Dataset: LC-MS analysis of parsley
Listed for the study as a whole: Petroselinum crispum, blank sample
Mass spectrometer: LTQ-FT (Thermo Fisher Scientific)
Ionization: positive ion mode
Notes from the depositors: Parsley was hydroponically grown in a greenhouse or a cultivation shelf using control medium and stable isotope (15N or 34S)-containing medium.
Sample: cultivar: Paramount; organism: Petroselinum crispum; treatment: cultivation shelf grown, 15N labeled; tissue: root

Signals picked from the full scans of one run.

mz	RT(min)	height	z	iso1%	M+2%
1124.1087	92.47	2.0e4	-	-	-
761.5453	92.47	1.8e4	1	64	-
743.5404	92.47	1.6e4	-	-	-
487.2964	92.47	1.6e4	-	-	-
643.5832	92.47	1.6e4	-	-	-
674.5204	92.55	7.3e4	-	-	-
362.2324	92.55	3.9e4	-	-	-
1073.8338	92.55	1.8e4	-	-	-
614.7417	92.65	2.3e4	-	-	-
475.3760	92.72	8.0e4	1	34	-
386.2327	92.72	6.0e4	-	-	-
303.1951	92.72	3.3e4	-	-	-
345.2062	92.72	2.8e4	-	-	-
243.1738	92.72	2.0e4	-	-	-
847.0611	92.72	1.4e4	-	-	-
297.2419	92.72	1.2e4	-	-	-
967.4262	92.80	2.2e4	-	-	-
621.4010	92.86	7.2e4	1	41	-
635.4200	92.86	2.7e4	-	-	-
619.4250	92.96	9.3e4	-	-	-
450.2694	92.96	1.6e4	-	-	-
307.2022	92.96	1.4e4	-	-	-
466.2859	92.96	1.2e4	-	-	-
271.1877	92.96	1.1e4	-	-	-
691.4339	93.05	1.2e4	-	-	-
561.1980	93.12	2.0e4	-	-	-
835.6463	93.12	1.8e4	-	-	-
449.2661	93.18	5.9e4	-	-	-
1120.6019	93.18	2.4e4	-	-	-
510.3548	93.18	2.0e4	-	-	-
835.6348	93.23	1.8e4	-	-	-
522.3577	93.23	1.4e4	-	-	-
781.4461	93.37	2.1e4	-	-	-
436.2332	93.42	3.6e4	-	-	-
422.2176	93.42	1.9e4	-	-	-
413.1568	93.47	1.6e5	-	-	-
803.3227	93.47	7.7e4	1	49	-
408.2014	93.47	5.3e4	-	-	-
625.3856	93.47	2.5e4	-	-	-
748.6413	93.47	2.0e4	-	-	-
673.2181	93.47	2.0e4	-	-	-
221.0782	93.47	1.9e4	-	-	-
666.5895	93.47	1.5e4	-	-	-
357.2066	93.47	1.5e4	-	-	-
575.5086	93.47	1.4e4	-	-	-
562.0730	93.53	2.2e4	-	-	-
518.4618	93.53	1.8e4	-	-	-
839.1667	93.53	1.6e4	-	-	-
779.4505	93.62	4.5e4	1	37	-
518.8410	93.62	1.4e4	-	-	-
387.2151	93.72	4.0e4	-	-	-
382.2578	93.72	3.4e4	-	-	-
777.4406	93.72	3.3e4	1	58	-
245.1902	93.72	2.7e4	-	-	-
766.5304	93.72	2.2e4	-	-	-
761.5509	93.72	1.7e4	-	-	-
358.3671	93.72	1.2e4	-	-	-
621.4037	93.82	7.8e4	1	37	-
575.5022	93.82	1.8e4	-	-	-
743.5419	93.90	1.1e4	-	-	-
347.2344	93.98	3.0e4	-	-	-
664.3173	93.98	2.4e4	2	65	-
391.2640	93.98	2.3e4	-	-	-
847.0735	93.98	1.6e4	-	-	-
614.2983	94.05	3.6e4	-	-	-
722.5119	94.05	2.0e4	-	-	-
633.3903	94.11	3.6e4	-	-	-
407.1120	94.11	3.0e4	-	-	-
743.4299	94.11	1.8e4	-	-	-
959.6708	94.11	1.6e4	-	-	-
811.4034	94.11	1.5e4	-	-	-
666.6003	94.25	1.9e4	-	-	-
643.5820	94.25	1.1e4	-	-	-
501.3773	94.33	3.5e4	-	-	-
641.5661	94.33	1.1e4	-	-	-
614.7414	94.39	2.1e4	-	-	-
190.0496	94.39	1.5e4	-	-	-
563.8360	94.39	1.5e4	-	-	-
1073.8426	94.39	1.1e4	-	-	-
699.4071	94.50	2.0e4	-	-	-
437.1229	94.50	1.9e4	-	-	-
607.4258	94.55	1.1e4	-	-	-
653.5322	94.61	2.6e4	1	50	-
345.2819	94.61	2.1e4	-	-	-
733.4458	94.61	1.6e4	-	-	-
375.2295	94.74	3.1e4	-	-	-
962.2428	94.74	2.6e4	-	-	-
634.4554	94.82	2.0e4	-	-	-
763.4310	94.82	1.7e4	-	-	-
1127.6204	94.82	1.7e4	-	-	-
565.1501	94.82	1.3e4	-	-	-
628.3995	94.88	6.8e4	-	-	-
467.3302	94.88	6.8e4	-	-	-
614.3026	94.88	4.1e4	-	-	-
284.2005	94.88	3.7e4	-	-	-
562.9518	94.88	3.0e4	-	-	-
675.7498	94.88	2.1e4	-	-	-
1073.8394	94.88	1.3e4	-	-	-
285.1845	94.95	2.4e4	-	-	-
505.3155	95.04	4.1e4	-	-	-
319.2032	95.04	2.7e4	-	-	-
655.3786	95.04	1.8e4	-	-	-
639.4029	95.04	1.8e4	-	-	-
1105.6926	95.04	1.7e4	-	-	-
391.2634	95.09	9.1e4	1	34	-
431.2552	95.09	5.2e4	-	-	-
447.2298	95.09	2.3e4	-	-	-
747.0865	95.09	2.2e4	-	-	-
409.2729	95.09	2.1e4	-	-	-
781.4019	95.09	1.1e4	-	-	-
523.3586	95.09	1.1e4	-	-	-
455.2935	95.16	4.6e4	-	-	-
590.4270	95.16	2.0e4	-	-	-
673.2225	95.16	1.6e4	-	-	-
453.2641	95.22	2.2e4	-	-	-
611.3562	95.22	1.9e4	-	-	-
259.1688	95.22	1.5e4	-	-	-
595.3823	95.22	1.3e4	-	-	-
1073.8292	95.28	1.2e4	-	-	-
967.4205	95.35	2.4e4	-	-	-
518.8373	95.35	1.5e4	-	-	-
359.2217	95.42	5.1e4	-	-	-
964.8275	95.42	3.3e4	-	-	-
393.2044	95.42	3.0e4	-	-	-
353.2116	95.42	2.2e4	-	-	-
561.3973	95.50	4.2e4	1	46	-
614.7408	95.50	2.4e4	-	-	-
633.3892	95.50	1.9e4	-	-	-
285.1846	95.57	1.2e5	1	16	-
527.3508	95.57	4.0e4	-	-	-
857.4134	95.57	3.1e4	-	-	-
243.1737	95.57	2.5e4	-	-	-
959.6735	95.57	1.9e4	-	-	-
677.0197	95.57	1.9e4	-	-	-
641.5678	95.57	1.4e4	-	-	-
485.3417	95.63	2.6e4	-	-	-
667.6080	95.63	1.6e4	-	-	-
343.2657	95.63	1.5e4	-	-	-
205.1949	95.71	4.6e4	-	-	-
763.4309	95.71	3.5e4	1	64	-
843.0979	95.71	3.0e4	-	-	-
501.3763	95.71	1.7e4	-	-	-
1120.6040	95.75	2.5e4	-	-	-
826.5188	95.75	2.5e4	-	-	-
584.3261	95.75	1.9e4	-	-	-
1122.3502	95.75	1.8e4	-	-	-
621.4015	95.79	1.2e4	-	-	-
637.5396	95.79	1.1e4	-	-	-
539.3265	95.84	2.2e4	-	-	-
820.5955	95.84	1.6e4	-	-	-
846.0684	95.84	1.3e4	-	-	-
677.0259	95.91	2.1e4	-	-	-
339.2285	95.91	2.1e4	-	-	-
561.1934	95.97	2.1e4	-	-	-
734.4438	95.97	2.0e4	-	-	-
235.1693	95.97	1.8e4	-	-	-
687.5019	96.01	1.8e4	-	-	-
359.2624	96.01	1.5e4	-	-	-
641.5597	96.01	1.5e4	-	-	-
519.2124	96.07	4.0e4	-	-	-
781.3903	96.07	1.7e4	-	-	-
825.5449	96.07	1.1e4	-	-	-
555.4596	96.16	2.5e4	-	-	-
1083.5525	96.20	1.2e4	-	-	-
331.2396	96.31	2.1e4	-	-	-
710.3896	96.31	2.1e4	-	-	-
284.2008	96.37	3.3e4	-	-	-
467.3293	96.37	3.2e4	-	-	-
413.1953	96.37	3.1e4	-	-	-
749.5503	96.37	2.8e4	-	-	-
777.4381	96.37	2.7e4	1	56	-
596.4877	96.37	1.9e4	-	-	-
641.5659	96.37	1.9e4	-	-	-
857.4118	96.37	1.9e4	-	-	-
748.6409	96.37	1.6e4	-	-	-
271.0599	96.37	1.1e4	-	-	-
326.2113	96.45	1.0e5	1	27	-
485.3413	96.45	4.3e4	-	-	-
526.3719	96.45	2.3e4	-	-	-
453.2634	96.45	2.1e4	-	-	-
328.2741	96.53	4.2e4	-	-	-
562.0727	96.53	2.5e4	-	-	-
996.6073	96.59	1.5e4	-	-	-
259.1689	96.65	3.2e4	-	-	-
193.0857	96.65	2.8e4	-	-	-
621.3964	96.71	2.6e4	-	-	-
379.2392	96.85	6.4e4	-	-	-
750.2031	96.85	2.7e4	-	-	-
751.7634	96.85	1.4e4	-	-	-
391.2618	96.92	2.8e4	-	-	-
409.2758	96.92	1.8e4	-	-	-
371.1007	96.92	1.5e4	-	-	-
781.3976	96.99	9.4e4	1	45	-
643.5867	96.99	5.2e4	1	51	-
951.8427	96.99	4.5e4	1	70	70
704.5225	96.99	3.0e4	-	-	-
677.0180	96.99	2.4e4	-	-	-
1287.1760	96.99	1.5e4	-	-	-
343.2679	96.99	1.4e4	-	-	-
654.5353	96.99	1.2e4	-	-	-
603.3935	97.05	1.0e5	1	41	-
667.6058	97.05	4.9e4	1	36	-
331.2266	97.05	4.7e4	-	-	-
964.8271	97.05	3.6e4	-	-	-
370.2738	97.05	3.4e4	-	-	-
687.4541	97.05	2.9e4	-	-	-
518.4631	97.05	2.6e4	-	-	-
359.2602	97.05	1.1e4	-	-	-
651.1556	97.12	3.8e4	-	-	-
702.2083	97.12	1.9e4	-	-	-
811.4111	97.19	9.1e4	1	51	-
1120.6174	97.19	2.4e4	-	-	-
411.2418	97.28	3.9e4	-	-	-
563.8339	97.28	1.7e4	-	-	-
471.3616	97.37	9.6e4	-	-	-
632.4305	97.37	9.0e4	-	-	-
944.7150	97.37	8.6e4	1	66	-
817.5783	97.37	6.7e4	-	-	-
572.4107	97.37	6.5e4	-	-	-
489.3731	97.37	5.4e4	-	-	-
286.2164	97.37	4.9e4	-	-	-
513.3724	97.37	3.9e4	-	-	-
962.2433	97.37	3.4e4	-	-	-
967.4208	97.37	3.2e4	-	-	-
481.1357	97.37	2.0e4	-	-	-
287.1999	97.37	1.8e4	-	-	-
1083.5520	97.37	1.6e4	-	-	-
389.2475	97.43	5.5e4	-	-	-
279.2084	97.43	3.6e4	-	-	-
591.4044	97.43	2.8e4	-	-	-
959.6778	97.43	2.6e4	-	-	-
748.6395	97.43	2.5e4	-	-	-
747.0828	97.43	2.4e4	-	-	-
1124.1137	97.49	2.7e4	-	-	-
517.7174	97.54	3.7e4	-	-	-
614.7405	97.54	2.7e4	-	-	-
681.4261	97.59	6.9e4	1	37	-
329.1590	97.67	6.1e4	-	-	-
441.1880	97.67	5.8e4	-	-	-
361.2219	97.67	4.5e4	-	-	-
205.1949	97.67	4.0e4	-	-	-
259.1541	97.67	3.8e4	-	-	-
621.3983	97.67	2.9e4	-	-	-
562.9514	97.75	3.3e4	-	-	-
747.0892	97.75	2.4e4	-	-	-
687.4898	97.75	1.4e4	-	-	-
447.2425	97.81	3.6e4	-	-	-
637.4405	97.81	1.9e4	-	-	-
825.4522	97.81	1.9e4	-	-	-
575.4202	97.81	1.6e4	-	-	-
734.4470	97.81	1.3e4	-	-	-
803.3831	97.89	1.2e5	1	41	-
483.3213	97.89	2.2e4	-	-	-
841.4294	97.96	2.7e4	-	-	-
556.4423	97.96	1.5e4	-	-	-
518.8381	97.96	1.5e4	-	-	-
847.0745	97.96	1.4e4	-	-	-
562.3906	97.96	1.1e4	-	-	-
561.3989	98.03	2.6e4	-	-	-
577.3729	98.03	2.5e4	-	-	-
275.1642	98.03	2.1e4	-	-	-
643.5907	98.03	2.0e4	-	-	-
820.5130	98.03	1.7e4	-	-	-
460.7502	98.03	1.6e4	-	-	-
1105.7809	98.03	1.5e4	-	-	-
777.4313	98.03	1.4e4	-	-	-
565.1547	98.09	3.6e4	-	-	-
441.2667	98.09	1.2e4	-	-	-
575.5024	98.15	2.9e4	-	-	-
453.2649	98.19	2.7e4	-	-	-
325.2865	98.19	1.5e4	-	-	-
791.4464	98.25	1.4e4	-	-	-
600.4164	98.29	8.7e4	1	47	-
517.3704	98.34	2.0e4	-	-	-
709.4476	98.34	1.9e4	-	-	-
953.8419	98.34	1.8e4	-	-	-
839.1606	98.34	1.6e4	-	-	-
705.5204	98.34	1.6e4	-	-	-
489.2277	98.39	1.2e5	1	36	-
527.1815	98.39	4.7e4	-	-	-
520.2733	98.39	4.0e4	-	-	-
506.2552	98.39	3.8e4	-	-	-
534.2883	98.39	3.6e4	-	-	-
261.1845	98.45	1.7e4	-	-	-
687.4818	98.45	1.3e4	-	-	-
379.2396	98.50	3.5e4	-	-	-
967.4159	98.50	2.8e4	-	-	-
675.7477	98.50	1.7e4	-	-	-
732.4454	98.50	1.5e4	-	-	-
962.2420	98.55	3.1e4	-	-	-
561.1980	98.55	1.9e4	-	-	-
679.3758	98.61	5.8e4	-	-	-
545.3399	98.61	2.3e4	-	-	-
959.6780	98.61	2.2e4	-	-	-
518.8382	98.61	1.6e4	-	-	-
665.4210	98.65	1.9e4	-	-	-
663.4591	98.72	2.9e4	-	-	-
397.1805	98.72	1.8e4	-	-	-
487.3536	98.72	1.7e4	-	-	-
644.4958	98.72	1.5e4	-	-	-
1105.7762	98.72	1.5e4	-	-	-
658.5085	98.72	1.2e4	-	-	-
795.4159	98.76	3.2e4	1	54	-
644.4892	98.76	2.2e4	-	-	-
747.0923	98.76	1.9e4	-	-	-
846.0752	98.76	1.7e4	-	-	-
576.5047	98.76	1.2e4	-	-	-
829.4008	98.80	2.7e4	-	-	-
619.4386	98.84	6.4e4	-	-	-
614.4795	98.84	2.9e4	-	-	-
612.6491	98.84	2.2e4	-	-	-
540.3041	98.84	1.1e4	-	-	-
605.4085	98.94	2.4e4	-	-	-
663.4537	98.97	3.2e4	-	-	-
614.4855	98.97	2.7e4	-	-	-
620.4415	98.97	2.3e4	-	-	-
704.5213	99.00	2.7e4	-	-	-
621.3957	99.05	3.8e4	-	-	-
371.1013	99.16	2.5e4	-	-	-
615.4051	99.16	1.8e4	-	-	-
345.2551	99.29	5.5e4	-	-	-
1286.1828	99.29	4.9e4	1	97	-
575.5028	99.29	3.8e4	-	-	-
369.1693	99.35	6.3e4	-	-	-
999.7927	99.35	5.4e4	-	-	-
560.3204	99.35	5.3e4	-	-	-
635.4151	99.35	4.7e4	-	-	-
621.4021	99.35	3.9e4	-	-	-
571.4584	99.35	3.4e4	-	-	-
253.0859	99.35	3.2e4	-	-	-
233.0448	99.41	7.1e4	-	-	-
310.3104	99.41	5.0e4	-	-	-
999.7768	99.41	4.6e4	1	76	-
959.6708	99.41	4.3e4	-	-	-
518.0898	99.41	3.2e4	-	-	-
518.8362	99.41	2.9e4	-	-	-
430.3130	99.41	2.4e4	-	-	-
345.2837	99.41	2.3e4	-	-	-
599.4102	99.49	1.5e5	1	42	-
494.3774	99.49	1.2e5	-	-	-
1009.8184	99.49	1.1e5	1	89	-
286.2165	99.49	1.0e5	-	-	-
443.3314	99.49	8.0e4	-	-	-
372.3291	99.49	8.0e4	-	-	-
519.2136	99.49	7.9e4	-	-	-
1095.9418	99.49	7.9e4	-	-	-
517.7171	99.49	7.7e4	-	-	-
182.0962	99.49	7.4e4	-	-	-
616.5146	99.49	7.2e4	-	-	-
562.9542	99.49	6.6e4	-	-	-
750.2066	99.49	6.3e4	-	-	-
516.9707	99.49	6.0e4	-	-	-
196.1116	99.49	5.2e4	-	-	-
673.2170	99.49	5.0e4	-	-	-
324.2068	99.49	5.0e4	-	-	-
518.4625	99.49	5.0e4	-	-	-
677.0237	99.49	4.6e4	-	-	-
653.5867	99.49	4.2e4	-	-	-
444.3358	99.49	4.2e4	-	-	-
563.8370	99.49	4.1e4	-	-	-
619.3822	99.49	2.9e4	-	-	-
937.8611	99.56	1.4e5	1	78	35
964.8274	99.56	7.0e4	-	-	-
614.7421	99.56	5.5e4	-	-	-
748.6420	99.56	4.9e4	-	-	-
562.0735	99.56	4.6e4	-	-	-
328.2711	99.56	3.1e4	-	-	-
565.3684	99.56	2.7e4	-	-	-
564.8742	99.56	1.8e4	-	-	-
569.4359	99.63	1.0e5	-	-	-
663.4530	99.63	6.5e4	-	-	-
657.5689	99.63	5.6e4	-	-	-
954.8651	99.63	4.8e4	-	-	-
342.2547	99.69	5.5e4	-	-	-
1286.1647	99.69	4.6e4	1	94	-
337.2732	99.83	4.4e4	-	-	-
571.3527	99.93	7.7e4	-	-	-
663.5322	99.93	4.0e4	-	-	-
409.2754	99.93	2.1e4	-	-	-
635.4195	100.11	3.8e4	-	-	-
328.2855	100.19	7.3e4	-	-	-
526.4301	100.19	2.1e4	-	-	-
793.4725	100.19	1.6e4	-	-	-
556.4002	100.25	1.0e5	-	-	-
704.5242	100.25	5.9e4	-	-	-
878.6491	100.25	3.6e4	-	-	-
899.5700	100.25	3.2e4	-	-	-
198.1851	100.25	3.0e4	-	-	-
708.5199	100.30	3.9e4	-	-	-
518.8371	100.30	3.3e4	-	-	-
955.5350	100.36	7.7e4	1	54	-
962.2495	100.36	4.6e4	-	-	-
263.2135	100.36	4.5e4	-	-	-
855.5391	100.36	4.3e4	-	-	-
915.5409	100.36	3.4e4	-	-	-
411.2420	100.42	1.3e5	-	-	-
834.6174	100.42	8.4e4	1	33	-
407.2590	100.42	7.0e4	-	-	-
620.4457	100.42	5.9e4	-	-	-
1120.5995	100.42	4.3e4	-	-	-
